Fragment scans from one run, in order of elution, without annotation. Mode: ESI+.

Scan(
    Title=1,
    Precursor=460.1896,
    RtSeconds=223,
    mz=[372.1744,460.1888,373.1792,302.1338,418.1804,375.1644,245.0603,374.1698,71.0475,231.0450,419.1819,232.0415,217.0275,386.1568,145.1054,328.1693,305.1157,105.0710,381.2021,316.1224,330.1252,247.0714,204.0639,246.0653,303.1285,81.0686,135.9933,116.9593],
    relInt=[100,26,19,13,10,8,6,5,5,3,3,3,3,3,3,2,2,2,2,2,2,2,2,2,2,2,2,1]
)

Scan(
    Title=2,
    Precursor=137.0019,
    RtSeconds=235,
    mz=[95.9984,95.0094,77.9869,86.9935,104.0137,86.0033,95.9813,116.0085,80.0136,92.9902,106.0090,78.9892,76.9957,106.9977,87.9320,74.0123,87.0373,95.1342,78.0189,125.0084,77.8916,89.0992],
    relInt=[100,92,50,44,34,32,13,12,10,7,7,7,6,6,5,5,5,4,4,4,3,3]
)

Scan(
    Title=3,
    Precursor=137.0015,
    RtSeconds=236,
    mz=[86.9919,95.9973,95.0071,104.0142,86.0039,77.9870,116.0055,87.9958,87.9279,97.0079,95.0798,90.9964,78.9876,86.9003,76.9986,85.9852,71.0058,79.0213,79.1100,116.9833,98.0691,102.9512],
    relInt=[100,97,78,64,34,32,28,23,15,14,11,10,9,7,5,5,5,5,4,4,4,4]
)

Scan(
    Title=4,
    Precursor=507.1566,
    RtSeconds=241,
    mz=[327.1486,387.1517,369.1416,429.1472,328.1537,388.1532,309.1373,447.1609,345.1584,351.1292,430.1444,370.1432,291.1281,371.1407,346.1637,389.1561,329.1558,141.0184,263.1312,352.1407,327.0849,350.1696,202.9154,169.0524,252.0301,310.1362,174.0182,148.0040],
    relInt=[100,97,41,19,13,10,9,8,7,7,6,4,4,3,3,2,2,2,2,2,1,1,1,1,1,1,1,1]
)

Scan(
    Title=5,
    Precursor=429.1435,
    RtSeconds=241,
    mz=[327.1485,387.1535,369.1420,309.1380,388.1551,328.1544,345.1591,169.0564,429.1482,174.0196,192.0256,351.1318,263.1343,291.1290,370.1472,339.1840,295.1223,277.1116,324.1594,187.0630,310.1404,243.1081,350.1802,268.0943,135.0794,213.0879,259.0908,177.0589],
    relInt=[100,85,45,14,12,11,9,7,7,6,6,6,6,5,4,4,3,3,3,3,3,3,3,2,2,2,2,2]
)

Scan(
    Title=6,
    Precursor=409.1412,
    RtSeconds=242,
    mz=[349.1207,331.1103,303.1136,305.0604,165.0920,409.1374,239.1061,350.1255,277.0667,245.0752,247.0501,363.1380,183.0849,304.1224,334.0945,246.0443,387.1136,217.0432,307.1101,151.1141,191.0596,219.0524,332.1150,169.0105,249.0763,268.1462,302.0702,211.1079],
    relInt=[100,61,59,33,22,20,18,18,17,16,16,14,13,13,13,12,12,12,11,10,9,9,8,8,8,8,8,8]
)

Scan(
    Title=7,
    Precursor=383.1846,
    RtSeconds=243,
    mz=[383.1869,311.2010,267.1385,339.1307,121.1010,105.0691,312.2060,107.0855,284.1701,161.0577,171.0720,135.0793,269.1592,202.0972,253.1213,227.1040,211.1106,296.1810,339.1970,156.0536,281.1514,173.0551,147.0809,183.1179,159.0344,181.0655,325.1595,354.1395],
    relInt=[100,21,12,10,9,8,8,7,7,5,5,5,5,4,4,4,4,4,4,4,4,4,4,3,3,3,3,3]
)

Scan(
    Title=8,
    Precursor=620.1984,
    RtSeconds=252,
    mz=[335.1386,395.1637,109.1010,317.1311,377.1526,195.0198,289.1358,451.0813,337.1389,349.1540,123.1163,397.1542,320.1215,197.0177,336.1430,396.1624,197.0965,299.1670,307.1441,233.0770,263.0631,231.0884,157.1045,511.1115,97.1007,196.0272,191.0648,319.1306],
    relInt=[100,84,63,57,39,39,24,23,23,22,20,16,16,15,15,14,14,14,14,13,12,12,11,11,11,11,11,11]
)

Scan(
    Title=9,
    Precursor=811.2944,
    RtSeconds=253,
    mz=[417.1451,418.1489,419.1457,435.1561,357.1208,613.2061,417.0697],
    relInt=[100,13,12,4,4,1,1]
)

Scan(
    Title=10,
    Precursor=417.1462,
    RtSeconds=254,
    mz=[417.1475,345.1587,309.1834,159.0781,267.1713,223.1101,123.1184,357.1292,91.0566,265.1210,81.0665,121.0995,301.0984,119.0856,388.1049,373.0927,346.1381,95.0858,295.0320,303.1162,375.1335,346.1585,158.0709,347.1416,222.1047,287.0784,259.0888,105.0671],
    relInt=[100,12,8,6,5,5,4,4,4,4,3,3,3,3,3,3,3,3,3,3,3,3,3,3,3,3,3,3]
)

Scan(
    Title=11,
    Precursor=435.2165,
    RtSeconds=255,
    mz=[435.2171,363.2318,225.1228,364.2346,197.0972,109.0992,209.0956,159.1162,211.1125,183.1136,171.0819,165.0680,255.1693,319.1659,406.1734,210.1002,155.0771,212.1134,182.1085,407.2153,265.1684,135.0812,198.1030,109.0649,147.1142,197.1338,318.1725,364.1001],
    relInt=[100,23,7,7,5,5,4,4,4,3,3,3,3,3,3,3,3,3,3,3,3,3,3,3,3,2,2,2]
)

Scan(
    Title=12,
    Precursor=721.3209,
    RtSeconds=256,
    mz=[241.0853,185.0963,621.2702,213.0903,83.0488,259.0954,227.1055,217.1211,199.1098,245.1182,622.2719,199.0747,143.0853,186.1021,521.2181,157.1006,242.0874,171.0775,142.0772,187.0757,171.1103,131.0852,228.1088,170.0738,81.0682,260.1016,153.0126,215.0986],
    relInt=[100,82,64,52,35,35,35,21,16,16,16,13,13,12,12,11,11,11,10,10,9,8,8,8,7,7,7,6]
)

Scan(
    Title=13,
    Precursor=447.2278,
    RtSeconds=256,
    mz=[447.2277,387.2043,316.1209,317.1337,360.2259,289.1362,376.1392,388.2140,343.1411,303.1072,290.1347,278.1039,329.1406,257.0808,357.1580,315.1479,359.2150,344.1549,235.1238,315.1144,265.0765,277.1038,261.1061,301.0938,281.0967,260.1327,257.1767,302.1319],
    relInt=[100,17,9,9,9,7,7,5,5,5,5,5,4,4,4,4,4,4,4,3,3,3,3,3,3,3,3,3]
)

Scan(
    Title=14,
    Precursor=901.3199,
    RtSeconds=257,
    mz=[356.1782,444.1946,857.3351,384.1745,402.1833,445.1966,859.3264,386.1828,358.1738,357.1814,901.3250,858.3369,344.1047,366.2072,272.0828,385.1857,372.1348,815.3061,258.0723,813.3141,446.1899,359.1727,769.3113,428.1982,816.3164,398.1913,322.2222,300.1164],
    relInt=[100,56,34,27,23,21,21,20,18,18,18,18,16,15,13,13,13,13,9,9,9,8,7,7,6,6,6,5]
)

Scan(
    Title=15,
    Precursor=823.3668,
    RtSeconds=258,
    mz=[735.3598,781.3610,356.1783,783.3635,782.3715,736.3612,763.3571,737.3754,334.1507,300.1115,727.3783,703.3831,745.3926,234.0679,392.2238,324.1912,378.1648,420.2278,303.1177,342.1615,358.1667,296.2004,286.0991,109.1017,268.0922,739.3536,362.1789,390.2088],
    relInt=[100,85,50,44,37,34,30,28,24,23,22,20,19,18,18,18,15,15,15,14,14,13,13,12,12,12,12,12]
)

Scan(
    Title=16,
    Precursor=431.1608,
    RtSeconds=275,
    mz=[399.1365,431.1631,357.1232,400.1425,313.0594,413.1502,340.1297,285.0670,245.0746,401.1308,288.0503,249.0918,328.0859,323.1660,205.0988,329.1355,358.1302,327.1155,193.1059,247.1147,221.0935,311.0730,223.1111,194.0147,208.0990,301.1364,353.1310,307.1040],
    relInt=[100,96,28,21,15,14,9,8,8,8,6,6,6,6,6,6,6,6,6,6,5,5,5,5,5,5,5,5]
)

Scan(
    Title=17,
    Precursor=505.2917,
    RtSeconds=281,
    mz=[505.2934,271.1302,253.1193,272.1339,249.1466,121.1007,95.0870,227.1460,107.0877,189.1277,135.0797,257.1563,158.1044,175.1127,254.1242,105.0644,185.1323,362.1390,273.1377,121.0316,110.0727,222.1296,432.1854,271.0911,95.0564,231.1352,239.0989,350.3059],
    relInt=[100,76,20,13,5,5,4,3,3,3,2,2,2,2,2,2,2,2,2,2,2,1,1,1,1,1,1,1]
)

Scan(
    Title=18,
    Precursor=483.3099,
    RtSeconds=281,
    mz=[119.0848,105.0694,231.1382,185.1316,107.0861,149.0953,120.0853,157.0997,147.0800,95.0843,189.1642,145.1022,147.1169,121.1001,217.1586,131.0842,91.0545,106.0712,135.0801,117.0710,111.0793,213.1309,105.0448,150.1050,161.0968,125.0955,121.0635,123.0835],
    relInt=[100,37,23,12,9,9,7,7,7,6,6,5,5,5,5,4,4,4,4,4,4,4,4,3,3,3,3,3]
)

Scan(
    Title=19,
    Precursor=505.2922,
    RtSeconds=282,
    mz=[505.2952,271.1309,253.1202,272.1329,257.1516,121.0640,107.0848,254.1228,95.0488,149.0941,91.0561,180.0739,95.0861,93.0695,135.0783,171.0847,227.1421,133.1051,161.1323,179.0665,111.0787,119.0845,121.0989,213.1316,146.1017,266.1198],
    relInt=[100,70,14,9,4,3,3,2,2,2,2,1,1,1,1,1,1,1,1,1,1,1,1,1,1,1]
)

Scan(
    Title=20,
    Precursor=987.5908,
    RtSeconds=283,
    mz=[505.2935,506.2963,271.1301,507.3039,253.1193,272.1350,179.0669],
    relInt=[100,23,19,3,3,3,1]
)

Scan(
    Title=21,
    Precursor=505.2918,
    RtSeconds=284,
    mz=[505.2943,271.1308,253.1194,272.1337,119.0839,123.0809,107.0849,254.1247,93.0696,105.0701,275.1641,179.0690,155.0215,95.0855,183.0849,271.0862,135.0773,189.1622,322.1259,257.1440,185.0068,194.0114,502.3691,320.7605,471.0703,149.0975,289.1425,448.7430],
    relInt=[100,87,21,9,7,3,3,3,3,3,2,2,2,2,2,2,2,2,1,1,1,1,1,1,1,1,1,1]
)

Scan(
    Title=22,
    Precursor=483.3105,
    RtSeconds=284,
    mz=[119.0852,105.0702,231.1402,185.1340,157.1019,133.1017,120.0876,93.0694,109.1005,117.0685,161.1318,115.0539,213.1230,189.1634,134.1049,198.1057,131.0830,175.1122,106.0756,91.0526,232.1405,139.0772,283.2649,97.0643,147.1047,85.0299,121.0991,203.1386],
    relInt=[100,48,26,11,10,9,7,6,6,6,5,4,4,4,4,4,4,4,4,4,4,4,4,4,4,3,3,3]
)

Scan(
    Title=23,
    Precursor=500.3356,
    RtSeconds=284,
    mz=[135.0781,91.0525,121.0668,93.0687,119.0851,249.1502,95.0870,203.1502,213.1251,231.1391,105.0688,111.0784,185.1318,147.0597,109.1001,149.0971,133.0978,171.1174,175.1119,448.2271,129.0737,87.0448,112.0826,83.0852,161.1310,99.0414,160.0885,98.1091],
    relInt=[100,90,84,72,68,54,53,51,50,46,45,40,37,36,34,31,29,28,27,27,25,24,23,22,22,22,22,20]
)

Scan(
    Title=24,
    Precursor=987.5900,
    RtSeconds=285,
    mz=[505.2952,271.1307,506.3068,179.0776,442.0977,246.0924,302.1168,507.3101,215.0699,406.0475,320.1370,262.0653,182.9851,536.2348,505.2124,341.2151,434.0260,834.5371,928.3531,241.1195,251.1633,248.1842,273.1318,536.2949,333.1133,119.0505,368.1957,428.2838],
    relInt=[100,46,30,9,8,8,7,7,6,6,6,5,5,5,5,5,5,5,5,5,5,5,5,5,5,5,5,4]
)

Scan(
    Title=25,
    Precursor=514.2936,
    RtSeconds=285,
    mz=[280.1336,160.0764,205.1017,262.1215,91.0536,134.0946,252.1375,133.0879,224.1425,191.0851,193.1004,132.0802,234.1250,217.1586,209.1208,204.0914,115.0522,203.0849,174.0910,281.1376,202.0809,105.0685,119.0837,162.0913,206.1029,119.0481,190.0760,146.0959],
    relInt=[100,72,57,48,45,43,39,36,34,31,28,27,17,16,15,15,14,14,13,13,13,12,11,11,10,10,10,9]
)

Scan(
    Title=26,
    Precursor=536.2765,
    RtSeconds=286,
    mz=[536.2795,302.1167,355.0690,225.0417,282.2814,223.0609,299.0633,299.3104,282.2530,91.0575,303.1186,160.0738,262.1189,266.9993,300.0485,193.1049,285.0100,375.1948,286.0162,156.0797,207.0404,173.0077,297.1406,144.0833,280.1305,371.1022,378.7094,342.0054],
    relInt=[100,16,7,6,6,3,3,3,3,2,2,2,2,2,2,2,2,2,2,1,1,1,1,1,1,1,1,1]
)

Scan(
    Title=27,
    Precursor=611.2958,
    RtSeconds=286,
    mz=[611.3020,409.2752,225.0169,224.0072,410.2724,233.1173,529.2821,229.0367,573.7928,133.1011,362.2375,521.2792,254.9195,289.1782,125.0235,266.0672,194.9649,285.1647,175.1096,110.0940,244.0315,242.0170,203.0714,161.9498,361.1160,528.7741,140.0721,367.2125],
    relInt=[100,29,17,8,4,4,4,4,3,3,3,3,3,3,2,2,2,2,2,2,2,2,2,2,2,2,2,2]
)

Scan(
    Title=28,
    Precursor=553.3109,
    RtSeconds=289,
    mz=[251.0452,363.1733,419.2359,307.1100,475.2985,364.1773,252.0495,420.2362,308.1088,79.0199,225.0427,147.1180,476.3007,91.0566,175.0150,285.0083,299.0669,355.0759,233.0429,320.1845,419.1685,73.0444,231.0738,553.3143,421.2465,327.1938,475.2066,365.1748],
    relInt=[100,80,63,52,30,13,11,11,10,8,6,6,5,5,4,4,4,3,3,2,2,2,2,2,2,2,2,2]
)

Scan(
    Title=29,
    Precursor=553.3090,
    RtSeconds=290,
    mz=[251.0466,363.1723,419.2370,307.1084,475.3030,364.1736,420.2405,308.1161,79.0202,252.0495,175.0154,299.0562,476.2972,173.0948,133.0800,300.0576,355.0708,147.1150,225.0351,326.6519,253.0558,317.1717,362.7407,73.0240,372.6841,237.1801,325.1287,158.0267],
    relInt=[100,77,55,47,29,17,13,9,7,6,6,4,2,2,2,2,2,2,2,2,2,2,1,1,1,1,1,1]
)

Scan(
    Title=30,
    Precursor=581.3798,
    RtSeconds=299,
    mz=[581.3824,347.2207,348.2207,249.1418,289.1755,178.1249,209.1038,324.2599,150.0671,508.4881,537.4463,292.1146,123.1127,148.0565,349.1940,235.0805,329.1725,346.9108,258.1222,298.1694,483.3691,161.1269,206.0283,307.1898,448.8763,330.2104,493.2876,291.1530],
    relInt=[100,33,5,4,4,2,2,2,2,2,2,1,1,1,1,1,1,1,1,1,1,1,1,1,1,1,1,1]
)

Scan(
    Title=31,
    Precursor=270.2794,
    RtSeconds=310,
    mz=[270.2761,170.9602,153.0702,228.0414,85.0970,139.9603,202.8925,252.8744,98.0968,255.1008,252.2679,252.2359],
    relInt=[100,13,11,11,9,7,6,6,5,5,5,4]
)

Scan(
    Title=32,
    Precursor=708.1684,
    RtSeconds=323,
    mz=[708.1699,73.0469,300.0613,690.4631,227.0633,371.1667,374.0934,432.0935,169.0489,183.0751,617.2733,226.0539,437.2088,303.0673,533.2836,609.4698,121.0630,92.0659,123.0745,282.9579,209.0685,271.9764,157.1044,198.9819,305.1602,135.0754,148.9252,420.0212],
    relInt=[100,3,2,2,2,2,2,2,1,1,1,1,1,1,1,1,1,1,1,1,1,1,1,1,1,1,1,1]
)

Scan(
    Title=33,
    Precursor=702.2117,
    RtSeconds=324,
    mz=[355.0686,299.0619,285.0087,225.0429,223.0642,371.0988,359.0279,167.0555,356.0705,429.0921,73.0459,91.0587,297.0831,300.0606,445.1171,267.0028,226.0442,303.0190,360.0338,224.0627,281.0493,301.0603,372.1046,357.0646,341.0201,149.0440,283.0326,430.0814],
    relInt=[100,86,82,75,53,45,37,31,28,28,21,21,19,18,18,18,17,16,15,14,14,14,13,12,11,11,10,10]
)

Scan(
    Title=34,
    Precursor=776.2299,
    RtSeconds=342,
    mz=[299.0599,355.0693,225.0420,285.0084,371.1008,223.0627,359.0278,91.0574,167.0548,429.0890,445.1179,300.0609,356.0709,73.0454,149.0450,297.0809,357.0666,226.0429,372.1022,281.0518,430.0900,373.0835,286.0107,283.0316,360.0305,266.9991,341.0188,503.1088],
    relInt=[100,85,65,64,58,45,42,42,36,28,28,27,26,24,15,15,14,13,12,12,11,11,10,10,9,9,9,9]
)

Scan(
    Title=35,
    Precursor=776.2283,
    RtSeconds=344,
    mz=[299.0610,355.0684,225.0419,285.0108,371.1013,359.0273,167.0556,91.0569,297.0833,429.0923,286.0061,223.0636,356.0692,445.1260,149.0463,360.0297,300.0659,224.0671,73.0464,372.1063,281.0518,503.1075,344.9861,430.0871,287.0044,221.0805,169.0503,284.0356],
    relInt=[100,77,65,62,50,48,29,29,29,29,28,28,26,24,24,21,18,17,17,14,12,12,11,9,7,7,7,6]
)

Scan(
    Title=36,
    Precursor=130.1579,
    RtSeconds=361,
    mz=[130.1580,77.0366],
    relInt=[100,14]
)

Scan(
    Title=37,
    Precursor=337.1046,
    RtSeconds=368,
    mz=[258.9645,152.9521,212.9567,187.9395,79.0223,153.9596,276.9807,83.0856,279.0922,132.9909,134.9599,165.9864,124.9351,119.0475,170.9616,260.1273,242.9893,169.9537],
    relInt=[100,64,49,41,36,33,33,32,32,31,28,28,26,25,21,21,18,15]
)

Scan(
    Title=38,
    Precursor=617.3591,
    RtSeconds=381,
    mz=[219.1734,336.1212,617.3641,203.1443,163.1080,259.1673,338.1210,220.1749,276.0286,337.1235,333.0700,292.0919,320.0934,292.0550,203.1073,354.1354,248.0301,306.0692,260.1719,293.1201,264.0422,147.0808,332.0926,280.0568,298.0655,319.1343,160.0864,521.2267],
    relInt=[100,24,17,15,14,10,8,7,6,6,5,5,5,4,4,4,4,4,3,3,3,3,3,3,3,3,3,3]
)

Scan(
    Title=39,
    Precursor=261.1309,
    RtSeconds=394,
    mz=[261.1295,170.9944,189.0058,156.9666,194.0133,154.9451,110.9542,233.9010,188.0417,188.9538,186.9886,150.0488,206.0884,103.0144,210.8913,155.9550,238.8622,161.1211,152.9506,146.0672,130.0392,115.9554,169.9858,104.9104,237.9948,79.0185,189.0899,245.1540],
    relInt=[100,18,14,14,10,9,8,8,5,5,5,5,5,5,4,4,4,4,4,4,4,3,3,3,3,3,3,3]
)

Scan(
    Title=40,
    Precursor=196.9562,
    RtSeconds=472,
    mz=[134.9558,152.9676,79.0157,150.9515,124.9393,157.9876,104.9573,118.9465,154.9480,119.9562,108.9597,118.9292,139.9231,167.9663,155.9559,173.9814,130.9337,95.0102,157.0086,100.9131,196.9581,120.9383,180.9875,170.9791,104.9115,186.9637,126.8999,180.9492],
    relInt=[100,56,22,21,20,19,18,16,15,14,14,14,13,12,12,12,11,11,10,10,10,10,10,9,9,9,9,9]
)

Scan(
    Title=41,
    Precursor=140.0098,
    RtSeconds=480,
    mz=[99.0026,97.0068,124.9655,78.9953,117.0173,122.9821,118.9947,124.9984,80.9901,101.9923,126.9766,104.9571,124.9333,109.9811,111.0025,106.9902,92.9864,100.9957,86.9931,106.9706,116.9734,90.9649,108.9572,96.0023,108.9987,110.0091,106.9516,125.9523],
    relInt=[100,77,50,33,15,14,12,11,10,8,7,6,6,6,6,6,5,5,5,5,5,4,4,4,4,4,3,3]
)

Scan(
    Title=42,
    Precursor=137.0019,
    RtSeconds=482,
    mz=[95.0079,104.0151,86.9927,95.9991,77.9874,116.0055,86.0037,97.0032,79.0200,125.0097,120.9620,76.9997,87.9950,78.9921,108.0101,116.9964,99.0042,87.9277,134.9171,102.9662,100.9469,90.9505,108.9560,87.0212,87.1133,118.9458,86.9589,95.1184],
    relInt=[100,50,47,47,26,26,26,10,6,5,5,4,4,4,3,3,3,3,2,2,2,2,2,2,1,1,1,1]
)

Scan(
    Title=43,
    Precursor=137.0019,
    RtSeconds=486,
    mz=[95.0089,95.9986,86.9926,104.0140,77.9863,86.0027,116.0044,87.9994,97.0062,76.9974,87.9273,120.9631,78.9949,99.0068,98.0001,125.0097,72.9374,90.9481,84.9882,80.0087,96.0232,78.0144,100.0135,108.0105,116.9956,76.9794,118.9460,113.0165],
    relInt=[100,77,63,32,25,22,8,7,6,5,5,5,4,4,4,4,3,3,3,3,3,2,2,2,2,2,2,2]
)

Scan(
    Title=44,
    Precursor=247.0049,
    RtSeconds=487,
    mz=[159.0057,186.9275,187.0012,143.0105,171.9036,143.9851,168.9901,153.8932,168.9173,189.9151,125.0004,108.9161,90.9024,140.9946,125.9726,126.9235,109.9756,171.9777,138.9991,87.9047,97.0102,192.9632,99.0037,204.9342,161.9940,78.9936,185.0055,190.9153],
    relInt=[100,50,49,47,44,29,26,24,20,17,9,9,8,7,7,6,6,4,3,3,3,3,3,3,3,3,3,3]
)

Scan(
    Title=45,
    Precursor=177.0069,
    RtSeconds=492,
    mz=[95.0085,104.0136,86.0025,96.0048,105.0118,116.0045,117.0042,125.0104,86.9930,126.0097,87.9985,108.9965,147.0053,117.9962,97.0047,77.9903,174.9867,107.0004,107.9974,109.9863,142.9703,86.0709,159.0057,156.9754,79.0175,76.9987,134.9799,120.9639],
    relInt=[100,54,35,25,19,19,16,16,15,13,10,10,9,7,7,6,5,4,3,3,3,3,3,2,2,2,2,2]
)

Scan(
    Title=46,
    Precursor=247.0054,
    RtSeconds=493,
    mz=[159.0061,187.0012,186.9267,143.0123,171.9034,140.9970,168.9903,168.9176,125.0003,153.8923,143.9821,90.9050,189.9184,97.0064,125.9720,204.9387,187.9347,99.0028,157.0071,109.9760,127.9892,153.9396,79.0445,120.9142,152.9564,158.0167,166.9870,126.9261],
    relInt=[100,78,45,43,33,27,23,21,18,16,15,9,7,6,6,5,5,4,4,4,3,3,3,3,3,3,3,3]
)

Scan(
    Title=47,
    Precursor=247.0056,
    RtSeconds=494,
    mz=[159.0071,187.0013,186.9278,168.9900,143.0110,143.9828,140.9949,171.9031,125.0000,153.8927,168.9184,189.9145,90.9022,204.9404,160.0073,125.9726,97.0057,152.9305,168.9673,166.9910,79.0215,157.0123,161.0120,178.9283,158.9626,109.9753,110.0970,117.0244],
    relInt=[100,58,48,42,38,30,27,25,23,21,18,11,10,10,8,7,5,5,4,4,3,3,3,3,2,2,2,2]
)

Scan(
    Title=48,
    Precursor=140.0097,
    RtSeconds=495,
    mz=[97.0063,78.9974,99.0027,110.0085,124.9644,81.0126,93.9835,125.9644,79.0209,80.9944,90.9884,104.9608,80.0181,99.9832,102.9926,116.9676,127.0029,89.0041,117.0134,106.9495,122.9718,85.9820,108.9686,124.9867,124.0230],
    relInt=[100,91,52,26,21,18,17,15,14,14,11,11,10,10,10,10,10,10,9,9,8,7,7,7,4]
)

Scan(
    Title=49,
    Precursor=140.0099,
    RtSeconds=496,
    mz=[97.0059,99.0035,125.0025,110.0112,131.9955,125.9761,117.0084,78.9964,79.0158,118.9909,88.9884,124.9801,126.9978,81.0170,108.9881,76.9597,104.0082,110.9646,80.9923,108.9602,119.0143],
    relInt=[100,99,28,28,20,19,17,14,14,12,11,11,11,10,10,9,9,7,6,5,3]
)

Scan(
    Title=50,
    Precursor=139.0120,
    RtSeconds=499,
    mz=[97.0069,78.9959,104.9575,88.9942,79.0187,108.9876,100.9950,122.9667,98.0055,123.9750,96.9837,90.9879,116.9993,98.9871,99.0159,118.0167,106.0100,119.0220,134.9547,120.9873,107.9480,92.9848,79.9757,105.0128,88.0197,126.9980,110.9989,77.9613],
    relInt=[100,24,10,9,8,7,4,3,3,3,3,3,3,2,2,2,2,2,2,2,2,2,2,2,2,2,1,1]
)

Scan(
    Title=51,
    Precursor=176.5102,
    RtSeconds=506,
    mz=[95.0085,104.0131,116.0055,86.0027,125.0105,146.0078,95.9989,86.9924,76.9971,105.0126,107.0007,117.9994,77.9874,137.0026,116.9991,156.9776,118.9941,109.9865,118.9451,95.1237,108.9930,102.9520,79.0182,138.0110,119.9202,96.9978,78.9914,87.9961],
    relInt=[100,48,41,35,20,15,14,12,7,5,5,5,3,3,3,2,2,2,2,2,2,1,1,1,1,1,1,1]
)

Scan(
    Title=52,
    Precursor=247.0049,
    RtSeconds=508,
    mz=[159.0062,187.0015,143.0104,186.9267,168.9911,143.9837,140.9941,125.0002,153.8923,171.9032,168.9159,189.9144,90.9047,97.0076,108.9148,109.9781,185.0067,151.9702,99.0038,141.9889,125.9662,136.9214,171.9785,109.1121,117.9198,154.8792,136.0152,94.9889],
    relInt=[100,55,47,39,34,31,26,20,17,17,15,14,13,10,8,5,5,5,4,4,4,3,3,3,3,3,3,3]
)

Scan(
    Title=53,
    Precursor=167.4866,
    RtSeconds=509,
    mz=[101.9966,100.0009,134.9546,152.9655,109.0064,134.9204,152.9303,92.9929,90.9471,72.9311,111.0012,120.9420,108.0165,100.9991,120.9825,97.0084,79.0192,150.9532,102.9679,123.9919,138.9914,78.9977,138.0189,88.0061,103.9907,133.9093,91.9848,141.0185],
    relInt=[100,73,65,50,43,39,35,33,30,29,29,29,25,22,21,21,21,20,19,18,14,14,13,12,12,12,11,10]
)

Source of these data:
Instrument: Maxis II HD Bruker q-TOF
Run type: standard
Title: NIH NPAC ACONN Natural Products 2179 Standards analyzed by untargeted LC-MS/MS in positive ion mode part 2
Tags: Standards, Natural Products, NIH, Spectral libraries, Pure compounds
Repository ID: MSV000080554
